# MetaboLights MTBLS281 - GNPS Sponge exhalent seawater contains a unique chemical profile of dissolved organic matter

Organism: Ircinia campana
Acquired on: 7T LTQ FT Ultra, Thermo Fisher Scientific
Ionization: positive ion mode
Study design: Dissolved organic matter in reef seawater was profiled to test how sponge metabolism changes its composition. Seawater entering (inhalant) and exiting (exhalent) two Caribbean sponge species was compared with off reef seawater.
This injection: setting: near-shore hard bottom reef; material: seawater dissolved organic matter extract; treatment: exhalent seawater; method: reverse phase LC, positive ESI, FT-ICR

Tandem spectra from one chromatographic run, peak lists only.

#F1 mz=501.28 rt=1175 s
	176.9790; 4
	251.1213; 33
	285.3145; 5
	323.1085; 6
	373.1006; 20
	381.1908; 4
	398.0216; 4
	419.1689; 7
	421.3673; 9
	422.9862; 6
	429.5228; 5
	438.9798; 7
	441.1090; 6
	442.9396; 7
	444.2631; 5
	447.2399; 5
	455.2997; 9
	456.1852; 4
	465.0519; 11
	470.3350; 5
	483.1824; 100
	484.2870; 5

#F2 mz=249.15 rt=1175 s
	121.0063; 3
	146.9524; 3
	149.0292; 4
	150.9336; 16
	160.9736; 2
	164.9485; 100
	175.1243; 4
	178.9977; 38
	187.1310; 6
	189.1275; 7
	193.0776; 26
	203.0626; 12
	205.2166; 8
	207.1386; 5
	213.2063; 10
	221.1733; 5
	231.1053; 63
	232.0007; 6

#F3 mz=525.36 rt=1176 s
	217.0987; 3
	274.9033; 16
	305.1156; 4
	333.0625; 9
	380.2500; 3
	391.4491; 8
	409.1444; 5
	435.3319; 3
	443.2642; 7
	465.2706; 5
	467.1929; 3
	472.1992; 5
	479.2086; 14
	480.3935; 9
	481.1820; 15
	482.4036; 4
	489.3831; 14
	490.0792; 5
	493.0707; 4
	507.1568; 100
	508.3219; 9
	516.4545; 5

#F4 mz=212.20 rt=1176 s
	152.0760; 3
	156.0265; 100
	166.0791; 6
	167.0666; 3
	170.0623; 4
	176.0654; 3
	183.9884; 5
	194.0487; 21
	195.0536; 4
	196.9931; 3

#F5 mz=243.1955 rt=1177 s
	130.1394; 4
	131.0069; 8
	155.0850; 2
	164.9919; 3
	169.1904; 2
	173.0258; 3
	184.0601; 2
	189.1259; 20
	197.0324; 5
	198.1803; 2
	200.9889; 4
	207.1118; 100
	215.2289; 4
	225.0679; 77
	225.9534; 3

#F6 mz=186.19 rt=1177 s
	73.9384; 2
	125.9983; 5
	130.0576; 100
	144.0647; 4
	167.9689; 13

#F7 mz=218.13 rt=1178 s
	86.0185; 2
	89.9989; 5
	104.0023; 6
	126.0503; 4
	133.9453; 4
	144.0608; 4
	145.9715; 100
	152.1073; 6
	154.1229; 3
	158.0324; 3
	162.0074; 38
	164.0797; 26
	167.9354; 8
	175.1484; 2
	176.0625; 22
	182.0847; 4
	186.0784; 6
	188.1034; 5
	189.1678; 5
	190.1930; 4
	200.1092; 20
	203.0560; 3

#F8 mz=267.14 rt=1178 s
	122.9086; 3
	152.9803; 14
	181.1130; 10
	183.1581; 3
	193.1770; 3
	197.1773; 2
	205.2608; 3
	207.0208; 3
	211.1107; 3
	220.9840; 38
	225.1447; 6
	231.1167; 5
	235.1014; 3
	239.1125; 5
	249.0988; 100
	250.1032; 2

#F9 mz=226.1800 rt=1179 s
	124.0702; 2
	138.1545; 5
	141.9775; 2
	151.9942; 5
	166.1058; 5
	170.1855; 2
	180.2038; 3
	185.0002; 7
	190.1082; 7
	198.0133; 2
	208.0346; 100
	208.9261; 3

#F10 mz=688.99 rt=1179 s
	235.2244; 6
	283.2456; 4
	304.0845; 6
	304.7306; 5
	351.1447; 5
	469.2847; 4
	474.6769; 5
	505.2192; 5
	562.9882; 4
	573.9315; 4
	603.5759; 9
	608.3947; 4
	614.4831; 4
	642.4875; 4
	645.2374; 18
	647.5909; 6
	653.1797; 4
	656.9948; 6
	659.3359; 8
	669.8116; 6
	670.4167; 22
	671.2095; 100

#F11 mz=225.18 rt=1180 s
	100.0248; 3
	109.0539; 14
	110.9582; 6
	118.8371; 3
	123.0613; 9
	133.0504; 5
	137.0283; 23
	139.0778; 5
	151.1139; 6
	153.0751; 4
	161.1248; 3
	164.9879; 17
	167.1467; 3
	169.1006; 7
	179.0628; 13
	181.0303; 9
	183.1658; 10
	183.8510; 6
	189.1712; 28
	197.0325; 11
	207.0790; 100
	208.0743; 14

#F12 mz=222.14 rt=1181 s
	80.9247; 8
	88.0443; 7
	94.9929; 6
	97.0062; 9
	109.1203; 13
	111.0305; 7
	114.0422; 10
	121.1586; 12
	127.9995; 10
	129.9985; 6
	148.0949; 45
	149.1185; 100
	150.1180; 10
	165.1435; 8
	167.1049; 68
	176.1526; 6
	178.0714; 9
	180.0809; 21
	184.1565; 60
	194.2058; 7
	204.0434; 61
	205.2001; 18

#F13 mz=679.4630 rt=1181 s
	331.4030; 1
	389.3332; 1
	447.2979; 2
	474.0558; 2
	499.3179; 1
	505.3381; 2
	507.2030; 1
	592.1244; 1
	603.4265; 1
	619.6959; 1
	621.4028; 1
	622.5611; 1
	632.8398; 1
	634.1655; 2
	634.8868; 2
	635.4436; 2
	643.0878; 1
	659.4017; 2
	660.2480; 1
	661.3547; 12
	662.3241; 1
	679.4669; 100

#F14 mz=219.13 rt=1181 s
	89.8981; 7
	104.0715; 11
	106.9645; 7
	133.9331; 7
	145.9418; 100
	147.0008; 33
	152.0624; 5
	159.0443; 5
	161.0403; 4
	162.0466; 45
	163.0005; 10
	164.1159; 31
	164.9707; 13
	173.0301; 6
	176.0096; 27
	177.0085; 17
	182.0769; 5
	188.1137; 6
	191.0798; 6
	200.0979; 11
	201.1141; 22
	203.1460; 10

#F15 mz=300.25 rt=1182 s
	149.9586; 4
	202.1070; 4
	204.2005; 6
	226.1666; 7
	230.2387; 3
	231.8992; 4
	237.0822; 7
	238.1712; 4
	240.2148; 6
	242.1621; 4
	244.1078; 3
	245.3111; 3
	254.2011; 7
	255.0198; 100
	256.2497; 4
	256.9063; 5
	258.1039; 5
	264.2245; 5
	271.9970; 11
	282.0970; 67
	282.9742; 17
	284.1342; 4

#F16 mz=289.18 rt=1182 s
	161.1778; 5
	171.0842; 7
	189.1142; 4
	207.1646; 4
	211.1810; 9
	215.0722; 6
	217.0769; 3
	219.0860; 4
	225.2089; 6
	227.0044; 4
	229.0807; 11
	231.2408; 3
	233.1969; 4
	234.9145; 3
	243.1029; 16
	245.1751; 4
	246.1749; 3
	247.2053; 9
	253.1940; 13
	261.1181; 9
	271.0452; 100
	272.0397; 5

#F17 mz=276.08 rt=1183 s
	130.9970; 5
	194.0913; 6
	202.2101; 7
	205.1759; 4
	216.0351; 5
	217.2638; 3
	218.9474; 5
	221.9048; 4
	229.2840; 6
	230.0892; 16
	232.1623; 7
	233.1692; 7
	234.0849; 13
	239.2284; 3
	240.1598; 3
	244.1967; 5
	246.1005; 5
	247.1539; 8
	248.0852; 11
	257.0516; 36
	258.1302; 100
	259.0677; 13

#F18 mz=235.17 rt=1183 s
	109.0769; 4
	110.9463; 5
	121.0057; 5
	123.0166; 3
	130.8670; 4
	147.1577; 4
	153.0098; 4
	161.0011; 5
	163.1989; 9
	165.0027; 8
	171.1092; 4
	173.1120; 4
	175.0117; 20
	178.9894; 34
	189.1331; 21
	191.0856; 8
	192.0828; 5
	193.0343; 21
	199.1125; 7
	207.2049; 11
	217.1032; 100
	218.0392; 12

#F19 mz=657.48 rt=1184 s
	233.0359; 14
	290.6906; 8
	332.9668; 10
	349.0104; 9
	367.3411; 17
	407.0824; 20
	475.1065; 16
	483.3399; 12
	488.2102; 8
	505.2968; 7
	511.1561; 23
	529.4979; 38
	536.1494; 8
	558.3630; 10
	592.9956; 14
	597.5804; 11
	610.9779; 11
	613.2939; 15
	621.1382; 22
	622.1934; 18
	639.0930; 100
	640.2302; 18

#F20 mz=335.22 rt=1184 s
	147.0589; 3
	149.0321; 3
	179.1674; 3
	193.1985; 2
	201.1461; 2
	233.1846; 4
	247.1783; 6
	253.1902; 3
	261.1897; 3
	271.1337; 6
	273.1714; 3
	275.1460; 4
	279.0717; 13
	281.3035; 4
	289.0981; 23
	291.1555; 3
	292.9852; 2
	299.1253; 16
	303.2898; 3
	307.0875; 6
	317.1263; 100
	318.1993; 7

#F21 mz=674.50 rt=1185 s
	233.0903; 13
	291.0929; 8
	349.1238; 6
	430.1959; 9
	431.1396; 4
	444.9454; 4
	452.8997; 4
	464.8770; 8
	470.4170; 3
	476.0826; 3
	512.9249; 5
	536.1229; 7
	543.4701; 12
	610.3246; 4
	628.4643; 9
	629.4727; 4
	631.2393; 5
	638.1720; 9
	639.1491; 3
	656.1891; 40
	657.0967; 100
	665.1690; 3

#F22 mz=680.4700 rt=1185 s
	447.2355; 35
	504.4275; 26
	545.4694; 36
	621.5749; 76
	622.4922; 61
	627.3408; 26
	644.3026; 47
	661.6973; 85
	662.2128; 100
	662.7213; 33
	671.6859; 37
	678.7402; 27

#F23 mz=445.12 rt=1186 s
	275.1684; 4
	299.2016; 9
	317.1309; 4
	318.3007; 5
	357.1161; 4
	362.8552; 5
	381.0870; 10
	382.1339; 8
	384.2458; 4
	385.1427; 6
	398.1682; 7
	399.0382; 16
	400.1615; 5
	401.3595; 9
	409.0864; 16
	415.0412; 18
	426.1563; 31
	427.1472; 84
	428.0664; 9
	429.1193; 5
	430.1780; 100
	431.2141; 27

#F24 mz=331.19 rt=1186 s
	203.1019; 4
	207.0034; 2
	239.1112; 2
	241.1119; 3
	248.9176; 2
	253.0223; 3
	257.1545; 5
	267.1656; 3
	271.2307; 6
	275.2106; 4
	277.1068; 3
	285.0571; 16
	287.2054; 5
	295.2040; 20
	302.2341; 4
	303.1423; 6
	313.0818; 100

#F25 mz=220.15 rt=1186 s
	105.9190; 13
	107.0159; 9
	114.0282; 10
	121.0494; 11
	146.0701; 10
	148.0489; 85
	149.0885; 100
	160.0212; 18
	162.1065; 8
	164.0422; 64
	174.1021; 10
	175.0816; 9
	176.1664; 15
	177.1425; 11
	178.0916; 36
	179.0909; 10
	184.1604; 76
	192.0504; 18
	201.9985; 82
	203.1423; 41
	204.0802; 13
	205.1360; 10

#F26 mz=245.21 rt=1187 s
	135.0765; 3
	148.8633; 3
	162.8846; 2
	171.0666; 2
	172.1235; 2
	185.0556; 11
	189.0559; 3
	199.0583; 8
	199.9357; 2
	201.0009; 4
	203.0991; 15
	204.1106; 4
	209.1081; 6
	213.2708; 5
	217.0627; 15
	227.1095; 100
	228.2094; 11

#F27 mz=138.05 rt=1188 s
	68.9434; 7
	91.8712; 3
	93.8979; 3
	95.8770; 100
	109.9361; 12
	120.0288; 35
	121.1024; 18
	123.0341; 4
	124.1186; 3
	138.0511; 74

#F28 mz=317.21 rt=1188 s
	149.1741; 3
	163.0963; 9
	203.1789; 4
	215.2115; 3
	217.1434; 4
	219.1021; 13
	227.1230; 4
	229.2038; 3
	233.2252; 3
	234.2453; 3
	235.1227; 14
	236.0416; 17
	243.2207; 4
	253.0812; 4
	255.2377; 4
	257.2209; 6
	271.1541; 19
	275.1629; 6
	281.1780; 18
	289.0938; 5
	299.1141; 100
	300.0805; 4

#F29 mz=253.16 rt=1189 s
	105.0409; 9
	121.0305; 9
	135.1368; 9
	147.0703; 84
	149.0679; 10
	151.0424; 10
	161.0362; 7
	163.0972; 13
	165.0103; 8
	173.1436; 10
	175.0999; 8
	179.0325; 15
	180.9792; 26
	191.0699; 14
	192.0786; 17
	193.0275; 38
	197.0662; 15
	201.0655; 23
	203.1444; 100
	206.0943; 8
	207.1054; 13
	235.1863; 89

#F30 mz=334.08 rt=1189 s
	272.1046; 23
	275.1748; 9
	287.2029; 14
	288.1327; 27
	289.1264; 22
	290.1721; 11
	297.1563; 25
	298.0216; 8
	305.0191; 10
	306.1784; 12
	315.1607; 63
	316.1017; 100
	316.9988; 16

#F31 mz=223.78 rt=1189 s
	121.0037; 5
	127.9882; 4
	148.9871; 11
	150.0905; 5
	151.1116; 10
	161.0177; 6
	163.0632; 100
	163.9041; 11
	165.0452; 25
	167.0555; 7
	172.2020; 8
	177.1491; 48
	178.0948; 15
	181.0130; 8
	182.0513; 6
	182.9317; 21
	187.1847; 10
	195.0830; 13
	196.2088; 4
	204.9979; 99
	206.0237; 43
	206.9780; 7

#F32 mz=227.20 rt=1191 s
	129.0797; 3
	143.0842; 3
	149.1382; 2
	157.1993; 5
	167.1074; 4
	168.1661; 3
	170.9732; 5
	181.1146; 5
	182.8654; 4
	185.0189; 5
	191.1410; 21
	199.0829; 8
	209.1448; 100
	210.0788; 2

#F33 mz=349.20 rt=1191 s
	119.0490; 4
	167.1673; 4
	203.0672; 5
	221.0607; 5
	226.9275; 4
	233.1396; 4
	243.1426; 4
	257.2574; 4
	275.0787; 7
	277.1258; 10
	285.0607; 7
	289.1576; 11
	295.1856; 8
	303.2717; 21
	305.2310; 4
	306.0113; 5
	313.1758; 22
	317.1229; 4
	321.2008; 7
	330.2478; 12
	331.0921; 100
	332.0785; 9

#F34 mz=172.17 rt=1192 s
	59.9251; 4
	88.9932; 4
	90.0869; 2
	112.0166; 2
	115.9634; 35
	130.0535; 100
	130.8986; 2
	144.1808; 2
	153.9516; 6
	154.9218; 2
	156.9815; 4

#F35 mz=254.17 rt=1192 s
	124.9008; 8
	130.1333; 29
	147.0011; 45
	148.0852; 46
	153.1122; 12
	164.1670; 13
	165.1922; 8
	174.1683; 9
	180.1028; 15
	181.0579; 54
	182.0721; 39
	192.2301; 10
	193.0077; 14
	194.0153; 24
	201.2568; 18
	202.2062; 16
	203.1811; 41
	204.1535; 99
	208.0423; 23
	235.1383; 24
	235.9926; 100
	236.9696; 16

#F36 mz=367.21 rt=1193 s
	167.0735; 3
	223.0385; 4
	239.2151; 6
	261.2074; 4
	265.1260; 3
	275.2059; 6
	285.1912; 5
	295.2465; 3
	303.2314; 7
	305.1492; 6
	307.2056; 9
	310.2840; 3
	321.2668; 9
	322.0533; 8
	325.2937; 7
	330.9981; 20
	334.9917; 3
	339.1982; 8
	340.1311; 5
	347.9323; 5
	349.1122; 100
	350.0852; 11

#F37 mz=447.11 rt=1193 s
	288.9905; 3
	319.1237; 6
	351.1133; 4
	355.0302; 4
	361.2077; 3
	383.0645; 12
	386.3340; 4
	387.2569; 4
	389.1284; 4
	400.4401; 5
	401.0966; 6
	403.2340; 9
	404.2089; 3
	411.1507; 18
	414.0760; 3
	415.1471; 3
	417.0938; 10
	428.1554; 20
	429.1627; 60
	431.0781; 17
	432.1942; 100
	433.2501; 11

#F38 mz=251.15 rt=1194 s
	149.0382; 22
	163.0879; 7
	177.0167; 4
	179.0671; 8
	189.2161; 3
	191.0185; 100
	200.0906; 8
	201.1286; 7
	203.1582; 2
	205.0121; 27
	233.0962; 25

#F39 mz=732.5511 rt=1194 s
	297.1474; 4
	364.1738; 6
	379.0750; 7
	478.2764; 12
	496.3512; 6
	549.3750; 5
	552.5228; 8
	564.3278; 7
	566.9890; 11
	604.1663; 5
	609.5037; 7
	632.4026; 8
	668.5288; 5
	669.2653; 6
	672.0891; 4
	678.7327; 8
	687.1180; 5
	688.1695; 32
	695.1483; 5
	696.8605; 5
	700.3676; 5
	714.1845; 100

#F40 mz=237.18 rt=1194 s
	113.0565; 2
	125.1400; 3
	162.1281; 2
	163.0200; 2
	165.0801; 2
	166.8577; 5
	177.0387; 10
	178.1256; 6
	179.0471; 4
	181.0654; 6
	191.1022; 11
	193.1863; 4
	195.1071; 8
	201.1224; 9
	205.2382; 3
	209.2046; 11
	219.1171; 100
	219.9848; 5
	222.0597; 3
	228.7679; 2

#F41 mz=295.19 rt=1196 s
	160.9970; 3
	179.0917; 3
	193.0621; 2
	195.1588; 7
	197.1033; 3
	199.0667; 4
	202.9864; 7
	217.0953; 3
	221.0719; 65
	225.1227; 3
	235.2031; 7
	237.1322; 7
	239.0952; 39
	249.1904; 33
	251.3053; 4
	253.1734; 6
	253.9684; 3
	259.1827; 11
	263.8821; 3
	267.1174; 10
	277.0943; 100
	278.1487; 10

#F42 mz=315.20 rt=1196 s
	185.0561; 4
	187.0899; 3
	189.1562; 5
	197.1172; 3
	205.2301; 3
	215.1492; 4
	216.1869; 3
	241.0615; 6
	245.2226; 3
	250.8741; 4
	253.1385; 4
	255.1185; 8
	257.0331; 5
	269.1138; 14
	271.1583; 8
	273.1493; 9
	277.1767; 5
	279.1071; 8
	287.0461; 10
	297.1478; 100
	298.1285; 6
	300.1529; 3

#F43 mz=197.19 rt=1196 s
	70.0643; 2
	81.0789; 4
	82.9760; 12
	95.0720; 9
	96.9952; 10
	109.0906; 25
	111.0289; 3
	112.9491; 3
	123.1302; 19
	124.9061; 4
	134.9942; 4
	137.1138; 6
	138.1083; 4
	139.0936; 3
	141.1467; 13
	151.0586; 7
	152.1232; 5
	155.0388; 17
	161.0804; 4
	169.0273; 11
	179.1098; 100
	179.9513; 6

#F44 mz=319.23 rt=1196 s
	187.1054; 3
	191.1329; 5
	205.1482; 3
	219.1214; 3
	231.1178; 3
	233.0539; 3
	234.9585; 5
	241.1351; 4
	247.1409; 4
	255.1542; 4
	257.1584; 5
	259.1586; 8
	261.1529; 3
	263.0719; 3
	273.0866; 10
	274.2254; 3
	275.1703; 6
	277.0485; 7
	283.1165; 9
	291.2213; 4
	301.1258; 100
	302.0143; 3

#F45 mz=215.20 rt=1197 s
	97.0130; 2
	109.0400; 3
	120.9267; 2
	123.0635; 2
	125.9318; 2
	133.0859; 2
	154.9342; 4
	156.0608; 5
	159.1394; 6
	169.0333; 2
	171.1277; 3
	173.1434; 8
	179.0632; 17
	183.0458; 4
	187.0652; 10
	195.1028; 2
	197.0911; 100
	198.0001; 2

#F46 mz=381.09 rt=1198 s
	167.1282; 5
	177.1120; 3
	217.0296; 4
	235.2482; 5
	236.2209; 3
	253.1161; 4
	254.0676; 3
	255.1459; 5
	261.0778; 3
	307.1057; 2
	317.1748; 6
	321.1923; 3
	335.1266; 13
	336.2630; 7
	337.1476; 3
	339.1830; 3
	345.1513; 4
	349.3401; 4
	353.2378; 3
	361.9089; 4
	363.1382; 100
	364.0255; 4

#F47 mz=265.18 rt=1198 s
	106.9781; 3
	153.0659; 3
	191.0810; 4
	195.0423; 4
	199.8761; 2
	201.0535; 2
	203.1610; 4
	205.0861; 10
	207.0284; 4
	209.2189; 4
	219.1109; 10
	221.0943; 8
	221.9133; 4
	223.0264; 11
	229.2233; 6
	231.2887; 2
	237.2389; 11
	247.1106; 100
	248.1495; 5
	250.1935; 2

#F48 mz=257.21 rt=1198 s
	133.0119; 4
	145.0456; 4
	182.9924; 3
	185.0977; 4
	186.1764; 3
	193.1275; 3
	197.0557; 8
	198.0776; 4
	199.1064; 9
	200.9628; 4
	203.1444; 11
	211.0558; 10
	213.0594; 13
	215.1369; 10
	215.9930; 5
	221.0999; 21
	225.0070; 4
	227.1121; 4
	229.0538; 15
	229.9761; 3
	239.1328; 100
	240.1541; 7

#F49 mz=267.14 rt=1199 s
	152.9777; 14
	155.0851; 2
	179.1061; 4
	181.0747; 7
	182.9897; 2
	205.0564; 7
	207.0451; 5
	209.1472; 2
	221.1105; 41
	223.1028; 2
	224.9501; 3
	231.1536; 5
	239.0610; 7
	249.0074; 100

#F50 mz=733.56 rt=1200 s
	315.0300; 30
	338.1429; 19
	441.0900; 16
	443.8835; 26
	449.0998; 33
	493.0971; 19
	514.8896; 33
	569.5153; 20
	578.1071; 44
	613.4851; 20
	615.4766; 18
	636.0292; 32
	687.4462; 30
	689.0796; 39
	689.7705; 47
	696.5861; 39
	697.2752; 95
	715.1600; 100
	716.0029; 24
	719.0858; 23
	724.1003; 20
	730.7228; 17

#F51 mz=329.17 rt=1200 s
	145.1381; 3
	151.0792; 3
	201.2104; 5
	225.1811; 4
	237.0155; 3
	240.9782; 4
	249.1908; 5
	255.0514; 4
	256.1578; 2
	265.1820; 6
	269.0962; 15
	270.2581; 3
	271.2262; 7
	283.1545; 23
	285.3306; 4
	287.0842; 5
	291.0323; 3
	293.1661; 15
	297.2183; 3
	310.3663; 10
	311.1205; 100
	312.1686; 3

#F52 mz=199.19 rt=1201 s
	68.9486; 9
	70.0024; 6
	73.9961; 8
	81.0282; 11
	82.9869; 11
	83.9382; 16
	95.9962; 11
	112.0063; 7
	114.0570; 11
	114.9837; 6
	121.1334; 7
	125.0166; 13
	128.1353; 7
	137.1302; 8
	139.1580; 16
	143.0054; 14
	153.1335; 21
	156.8952; 39
	157.8073; 14
	163.1657; 22
	171.0230; 59
	180.9569; 100

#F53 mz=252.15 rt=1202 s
	133.9123; 7
	145.1862; 9
	160.1740; 17
	161.9432; 7
	164.0715; 13
	176.2046; 9
	176.7992; 9
	178.9424; 15
	180.0486; 26
	190.0991; 39
	191.0301; 50
	192.1495; 59
	193.0576; 12
	200.0581; 21
	201.2199; 23
	202.2170; 58
	204.1791; 27
	205.0806; 66
	206.1572; 82
	233.2914; 13
	234.1146; 100
	235.0714; 15

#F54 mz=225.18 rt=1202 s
	95.0155; 7
	96.9485; 7
	108.9237; 5
	119.0695; 5
	122.9813; 27
	132.9925; 4
	138.9374; 5
	147.1049; 8
	149.0417; 15
	151.0624; 4
	154.9511; 6
	164.9604; 24
	166.9527; 9
	168.9417; 7
	178.8996; 10
	183.0550; 10
	189.1433; 32
	193.1242; 6
	197.1838; 7
	207.1171; 100
	208.0011; 9
	210.0727; 12

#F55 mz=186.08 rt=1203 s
	95.9365; 4
	102.0360; 8
	109.0552; 2
	116.1254; 6
	125.9758; 25
	126.9231; 8
	130.1727; 11
	138.0902; 9
	142.0039; 3
	143.9975; 24
	156.0588; 4
	158.1941; 3
	167.9588; 100
	171.1167; 6
	186.0805; 17

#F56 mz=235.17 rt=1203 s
	108.8587; 4
	123.0267; 3
	135.0902; 6
	138.9489; 3
	149.1913; 5
	151.0138; 9
	161.1877; 9
	163.0815; 3
	164.9680; 3
	173.0943; 4
	175.0684; 17
	177.1040; 6
	179.0336; 42
	189.0965; 26
	191.0096; 6
	192.0547; 3
	193.1580; 14
	199.2382; 7
	203.1484; 4
	207.1887; 9
	217.1010; 100
	217.9622; 4

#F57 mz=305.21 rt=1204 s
	163.0772; 3
	170.9868; 2
	199.2517; 3
	201.1846; 2
	203.2528; 4
	215.0242; 2
	229.2857; 3
	231.0993; 4
	241.1768; 8
	243.1798; 3
	245.0233; 4
	247.1426; 4
	249.2125; 4
	259.1745; 12
	261.0912; 2
	263.1747; 4
	269.2110; 7
	273.3242; 3
	277.0922; 9
	286.2097; 4
	287.1032; 100
	288.1526; 10

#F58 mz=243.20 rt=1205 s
	111.0610; 4
	147.1058; 3
	169.1971; 10
	181.0432; 3
	183.0528; 11
	186.9214; 2
	189.0945; 10
	197.1910; 14
	198.0941; 3
	199.1912; 7
	200.0550; 5
	201.0445; 8
	207.1136; 38
	210.0825; 2
	210.9212; 4
	213.2428; 2
	215.0502; 15
	225.0790; 100
	225.9480; 6
	228.0701; 6

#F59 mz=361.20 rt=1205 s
	216.2449; 3
	232.9726; 5
	234.0966; 11
	259.2112; 4
	273.1720; 4
	289.1965; 5
	297.2657; 9
	301.2629; 4
	305.1773; 5
	314.1421; 4
	315.0748; 14
	316.1319; 5
	317.1636; 6
	319.0858; 3
	323.1839; 5
	325.0300; 14
	329.1040; 7
	333.1917; 6
	342.2911; 6
	343.0832; 100
	343.8861; 4
	344.4013; 3

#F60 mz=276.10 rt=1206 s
	138.1821; 6
	180.1496; 5
	188.0923; 5
	194.0066; 4
	198.0131; 5
	200.0452; 6
	202.0820; 4
	204.2365; 4
	216.1375; 14
	219.2307; 4
	220.0173; 7
	222.0537; 5
	226.1539; 4
	230.1691; 23
	232.0072; 4
	234.1578; 17
	235.1073; 4
	240.2881; 5
	257.1076; 13
	258.0672; 100
	259.1061; 16
	261.0334; 16

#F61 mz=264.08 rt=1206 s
	123.9519; 4
	135.9843; 6
	150.1555; 2
	152.0437; 6
	154.1691; 10
	164.0450; 15
	164.9912; 3
	176.1321; 3
	178.1881; 3
	183.0089; 7
	190.2339; 6
	192.0318; 100
	203.0887; 3
	204.0777; 8
	207.9404; 26
	218.1236; 10
	221.9228; 18
	228.2737; 3
	231.9431; 4
	236.2107; 11
	246.0317; 46
	246.8480; 6

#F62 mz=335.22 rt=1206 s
	149.0130; 3
	239.2105; 2
	247.0895; 3
	253.0746; 2
	255.0711; 3
	261.0891; 3
	263.0862; 3
	271.1329; 8
	273.1407; 6
	275.2150; 6
	277.2708; 4
	279.1800; 4
	281.1398; 4
	289.1700; 17
	289.9840; 2
	291.2376; 3
	293.1451; 3
	299.1422; 14
	303.1249; 4
	307.1524; 7
	317.0799; 100
	318.1786; 6

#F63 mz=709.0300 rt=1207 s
	292.2763; 31
	334.0151; 11
	348.7614; 37
	373.2534; 15
	385.3247; 13
	390.2345; 18
	408.0808; 14
	430.4211; 20
	432.3504; 33
	563.2137; 19
	581.5178; 13
	583.9597; 36
	604.6492; 33
	610.9880; 15
	612.2699; 12
	646.3915; 15
	658.4131; 12
	663.9285; 26
	665.1808; 50
	673.1982; 54
	690.6967; 81
	691.2608; 100
